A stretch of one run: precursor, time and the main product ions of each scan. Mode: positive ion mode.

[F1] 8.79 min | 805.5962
pk 195.0366 100 / pk 805.5908 82 / pk 622.4938 54 / pk 430.2511 53 / pk 429.2530 52 / pk 359.3157 50 / pk 746.4797 46 / pk 341.3038 33 / pk 360.3176 30 / pk 342.3111 26 / pk 746.5157 22 / pk 361.3268 21 / pk 485.3811 18 / pk 184.0717 17

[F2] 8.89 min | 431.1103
pk 237.0830 100 / pk 195.0356 68 / pk 116.9679 18 / pk 431.1075 10 / pk 134.9785 3 / pk 152.9903 2

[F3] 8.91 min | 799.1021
pk 411.0475 100 / pk 217.0184 57 / pk 605.0764 34 / pk 799.1061 20 / pk 587.0615 9 / pk 393.0344 6 / pk 184.0714 5 / pk 739.5190 5 / pk 607.5961 2 / pk 739.5496 1 / pk 763.5491 1 / pk 738.5262 1 / pk 413.2552 1

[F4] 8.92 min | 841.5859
pk 647.5573 100 / pk 841.5847 78 / pk 217.0182 53 / pk 184.0733 7 / pk 783.5798 1

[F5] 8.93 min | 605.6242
pk 217.0155 100 / pk 411.0532 75 / pk 412.0367 62 / pk 218.0304 6

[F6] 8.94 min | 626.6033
pk 608.5682 100 / pk 342.3091 12 / pk 341.3050 10

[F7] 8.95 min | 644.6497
pk 609.5687 100 / pk 342.3086 23 / pk 343.3118 16 / pk 341.3051 12 / pk 608.5682 8 / pk 607.5660 8 / pk 627.5816 4 / pk 268.2720 1

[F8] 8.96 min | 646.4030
pk 611.5771 100 / pk 610.5735 18 / pk 609.5693 11 / pk 343.3107 7 / pk 344.3130 7 / pk 342.3090 5 / pk 345.3164 3 / pk 341.3035 1 / pk 629.5872 1

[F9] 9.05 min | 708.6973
pk 708.6957 100 / pk 59.0628 12 / pk 549.4883 9 / pk 632.6319 3 / pk 435.3475 3 / pk 409.3300 3 / pk 648.5627 3 / pk 649.5612 2 / pk 437.3638 2 / pk 603.5282 1 / pk 650.6497 1 / pk 575.4965 1 / pk 264.2697 1 / pk 411.3481 1

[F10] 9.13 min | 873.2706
pk 873.2662 100 / pk 59.0630 6 / pk 184.0729 4 / pk 195.0356 3 / pk 815.6917 3 / pk 647.5569 2 / pk 813.5490 2 / pk 664.9974 2 / pk 575.5092 2 / pk 814.5864 2 / pk 811.4814 1 / pk 599.4929 1 / pk 813.5070 1 / pk 856.7296 1

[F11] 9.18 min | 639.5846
pk 621.5844 100 / pk 369.3511 47 / pk 621.6209 35 / pk 195.0362 21 / pk 339.2939 19 / pk 340.2909 19 / pk 355.3165 17 / pk 604.5371 14 / pk 622.3093 11 / pk 341.3030 11 / pk 371.0638 10 / pk 621.3894 9 / pk 445.3797 8 / pk 604.5560 7

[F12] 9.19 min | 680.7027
pk 680.7006 100 / pk 663.4532 75 / pk 607.3935 24 / pk 369.3505 20 / pk 551.3263 18 / pk 59.0631 14 / pk 495.2639 14 / pk 645.5722 11 / pk 367.3358 11 / pk 621.0455 6 / pk 662.6752 5 / pk 439.2043 5 / pk 622.6498 2 / pk 427.0145 2

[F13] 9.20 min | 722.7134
pk 722.7109 100 / pk 59.0627 11 / pk 705.4937 5 / pk 607.5676 4 / pk 646.6497 3 / pk 369.3512 2 / pk 563.5049 2 / pk 704.6972 2 / pk 687.6296 1 / pk 623.6421 1 / pk 581.5383 1 / pk 521.4587 1 / pk 720.3875 1 / pk 623.6560 1

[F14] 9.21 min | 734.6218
pk 734.6290 100 / pk 575.5045 50 / pk 461.3637 17 / pk 184.0725 16 / pk 437.3612 15 / pk 649.5646 15 / pk 369.3521 7 / pk 463.3754 4 / pk 435.3506 3 / pk 699.3773 3 / pk 549.4854 3 / pk 717.5930 3 / pk 627.2825 2 / pk 523.4636 2

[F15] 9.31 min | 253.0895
pk 195.0372 100 / pk 116.9686 77 / pk 59.0633 46 / pk 253.0912 11 / pk 134.9791 6 / pk 152.9885 3 / pk 88.9386 3 / pk 114.9536 3

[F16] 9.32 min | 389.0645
pk 195.0364 100 / pk 116.9684 25 / pk 371.0535 20 / pk 389.0633 7 / pk 134.9787 4 / pk 152.9893 2 / pk 329.0071 1

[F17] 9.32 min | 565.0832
pk 371.0548 100 / pk 195.0355 22 / pk 329.0063 12 / pk 565.0846 9 / pk 310.9958 5 / pk 353.0431 3 / pk 268.9472 2 / pk 116.9667 2 / pk 294.9981 2

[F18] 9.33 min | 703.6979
pk 703.6937 100 / pk 184.0721 14 / pk 636.6002 4 / pk 343.2627 1 / pk 369.3382 1 / pk 360.3578 1 / pk 341.3024 1 / pk 685.5633 1 / pk 640.6104 1 / pk 640.6349 1 / pk 344.2674 1 / pk 423.3233 1 / pk 335.2106 1

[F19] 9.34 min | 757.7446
pk 757.7401 100 / pk 675.5852 49 / pk 100.1130 33 / pk 697.5882 25 / pk 337.2410 7 / pk 338.2457 4 / pk 83.0867 3 / pk 184.0738 2 / pk 355.2538 2 / pk 637.5397 1 / pk 356.2603 1 / pk 696.5948 1 / pk 329.2446 1 / pk 699.4851 1

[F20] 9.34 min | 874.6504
pk 680.6204 100 / pk 874.6503 81 / pk 217.0187 47 / pk 575.4973 1

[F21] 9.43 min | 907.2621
pk 907.2587 100 / pk 429.0896 8 / pk 430.0906 8 / pk 355.0710 7 / pk 184.0732 7 / pk 356.0727 5 / pk 281.0503 2 / pk 221.0858 2 / pk 341.0184 2 / pk 890.2437 2 / pk 342.0212 2 / pk 282.0508 1 / pk 222.0849 1 / pk 207.0316 1

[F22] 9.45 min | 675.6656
pk 640.6278 100 / pk 360.3529 17 / pk 675.6630 7 / pk 658.6392 2

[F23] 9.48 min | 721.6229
pk 721.6239 100 / pk 59.0627 12 / pk 719.2960 1

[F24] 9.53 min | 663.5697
pk 369.3517 100 / pk 663.5668 82 / pk 295.2257 25 / pk 277.2153 14 / pk 607.3931 6 / pk 551.3298 5 / pk 161.1325 3 / pk 495.2621 3 / pk 243.2087 3 / pk 135.1163 3 / pk 257.2283 3 / pk 175.1459 2 / pk 293.2104 2 / pk 233.2253 2

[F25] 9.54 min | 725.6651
pk 725.6585 100 / pk 59.0630 11 / pk 707.7032 5 / pk 666.4741 5 / pk 542.4977 3 / pk 666.5002 2 / pk 690.6530 2 / pk 566.5214 1 / pk 523.4698 1 / pk 469.3827 1 / pk 100.1122 1 / pk 156.1432 1

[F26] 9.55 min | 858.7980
pk 858.8019 100 / pk 547.4715 81 / pk 549.4896 63 / pk 841.6915 31 / pk 575.5045 28 / pk 599.5099 21 / pk 627.5340 12 / pk 601.5139 9 / pk 763.5056 9 / pk 184.0720 9 / pk 793.5566 8 / pk 59.0627 7 / pk 585.4572 7 / pk 195.0353 7

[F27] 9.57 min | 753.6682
pk 753.6747 100 / pk 59.0624 14 / pk 735.7296 2 / pk 694.5082 1 / pk 570.5135 1 / pk 510.4810 1 / pk 370.3527 1 / pk 189.1755 1 / pk 157.8875 1 / pk 151.0712 1 / pk 508.4269 1 / pk 751.1762 1

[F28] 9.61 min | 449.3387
pk 449.3443 100 / pk 59.0630 86 / pk 195.0347 16 / pk 197.0376 6 / pk 255.0933 5 / pk 116.9678 4 / pk 217.0136 3 / pk 134.9758 1

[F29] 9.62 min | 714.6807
pk 714.6773 100 / pk 59.0627 14 / pk 440.3852 10 / pk 581.5446 9 / pk 441.3968 8 / pk 679.6426 8 / pk 467.4078 8 / pk 369.3510 7 / pk 618.7236 4 / pk 441.3260 3 / pk 439.3832 3 / pk 411.3385 3 / pk 469.4239 2 / pk 412.3380 2

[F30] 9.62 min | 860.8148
pk 860.8120 100 / pk 601.5199 56 / pk 573.4883 9 / pk 843.7023 4 / pk 59.0633 4 / pk 549.4814 4 / pk 577.5167 3 / pk 563.4746 2 / pk 195.0363 2 / pk 624.6191 2 / pk 801.5463 2 / pk 184.0735 2 / pk 547.4804 2 / pk 858.0377 1

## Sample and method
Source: Homo sapiens
Study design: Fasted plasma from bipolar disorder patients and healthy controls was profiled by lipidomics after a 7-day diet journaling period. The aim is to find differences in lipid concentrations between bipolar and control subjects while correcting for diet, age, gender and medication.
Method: positive mode QTOF
Material: fasted plasma
Clinical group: bipolar disorder (type I)
Data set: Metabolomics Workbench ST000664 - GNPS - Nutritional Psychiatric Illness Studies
